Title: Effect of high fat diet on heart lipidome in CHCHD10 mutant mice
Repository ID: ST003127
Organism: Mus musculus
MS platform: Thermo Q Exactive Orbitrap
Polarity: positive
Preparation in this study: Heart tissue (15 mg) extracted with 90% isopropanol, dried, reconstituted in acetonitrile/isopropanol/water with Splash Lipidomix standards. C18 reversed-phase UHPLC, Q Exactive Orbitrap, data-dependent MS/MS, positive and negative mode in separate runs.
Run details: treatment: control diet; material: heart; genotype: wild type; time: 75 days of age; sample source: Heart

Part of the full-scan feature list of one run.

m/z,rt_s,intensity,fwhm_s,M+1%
988.830,1447,1.1e6,6,-
1092.893,1448,2.2e6,10,102
981.785,1448,1.9e6,14,-
931.797,1448,1.7e6,6,-
866.816,1448,6.1e5,7,-
850.729,1449,1.7e6,8,-
569.540,1449,1.2e6,7,-
860.841,1449,9.3e5,10,-
523.472,1451,3.7e6,10,45
871.845,1451,3.6e6,11,59
885.860,1451,3.5e6,8,73
856.809,1451,2.5e6,8,67
549.487,1451,1.5e6,10,-
827.785,1451,1.5e6,8,-
912.883,1451,1.2e6,7,-
881.780,1451,1.0e6,10,-
898.858,1451,6.8e5,6,-
938.814,1452,4.6e6,18,-
603.534,1452,4.0e6,12,49
921.728,1452,3.7e6,12,81
957.863,1452,3.5e6,10,-
932.806,1452,3.0e6,19,-
901.728,1452,2.5e6,11,-
906.847,1452,2.3e6,7,49
857.760,1452,1.4e6,7,-
870.825,1452,6.6e5,12,-
932.860,1453,5.0e6,12,51
577.519,1453,3.8e6,10,43
918.845,1453,3.7e6,11,67
575.502,1453,3.1e6,11,45
931.849,1453,2.2e6,8,-
892.829,1453,2.0e6,8,58
1060.923,1453,1.2e6,13,-
1038.878,1453,1.0e6,7,-
880.777,1453,9.8e5,10,-
942.848,1454,4.2e6,13,80
883.772,1454,3.4e6,7,68
965.834,1454,2.6e6,19,-
895.715,1454,2.5e6,7,42
551.503,1454,1.4e6,6,-
550.491,1454,1.0e6,8,-
939.818,1455,4.0e6,17,-
1028.860,1455,3.6e6,18,-
853.725,1455,2.6e6,14,62
997.898,1455,2.2e6,14,-
982.789,1455,1.2e6,18,-
880.831,1455,9.9e5,10,-
827.707,1455,7.5e5,11,-
972.746,1457,8.1e5,7,-
993.863,1458,9.4e5,11,-
677.000,1458,6.3e5,6,-
625.518,1458,5.9e5,6,-
1010.908,1459,4.1e6,17,64
996.892,1459,2.3e6,18,-
815.671,1459,1.1e6,12,-
1054.876,1459,8.2e5,13,-
811.602,1459,6.4e5,18,-
786.600,1459,5.8e5,10,-
768.706,1459,5.0e5,8,-
1036.923,1460,3.5e6,13,69
1022.908,1460,2.4e6,10,67
1029.864,1460,2.3e6,20,-
947.743,1460,1.6e6,17,56
606.654,1460,1.2e6,8,43
1062.941,1460,8.7e5,11,62
782.567,1460,6.2e5,6,-
783.724,1460,4.2e5,6,-
945.727,1460,3.6e5,6,-
959.827,1461,9.8e5,11,-
290.268,1461,3.7e5,5,-
653.549,1461,3.3e5,5,-
867.742,1461,3.3e5,8,-
957.784,1463,5.9e6,11,59
933.810,1463,2.3e6,18,-
973.758,1463,1.2e6,11,88
856.774,1463,9.1e5,7,41
1048.925,1463,6.4e5,7,-
893.754,1463,5.3e5,7,-
839.784,1463,4.3e5,7,-
864.696,1463,3.8e5,7,-
415.211,1463,3.0e5,10,-
964.830,1464,3.1e6,22,-
983.800,1464,1.8e6,11,62
990.846,1464,1.5e6,11,73
649.518,1464,7.0e5,7,-
919.770,1464,7.0e5,5,-
880.775,1465,2.2e6,8,-
911.747,1465,5.7e5,6,-
793.555,1465,5.5e5,13,-
888.872,1465,5.3e5,7,-
748.526,1465,4.1e5,10,-
1016.860,1465,3.5e5,6,-
660.952,1465,3.4e5,7,-
832.774,1466,1.0e6,10,-
836.728,1466,9.1e5,6,80
940.831,1468,4.9e6,19,61
1031.880,1468,1.9e6,19,-
688.602,1468,1.0e6,10,50
860.771,1469,7.2e5,8,-
862.823,1469,4.2e5,12,-
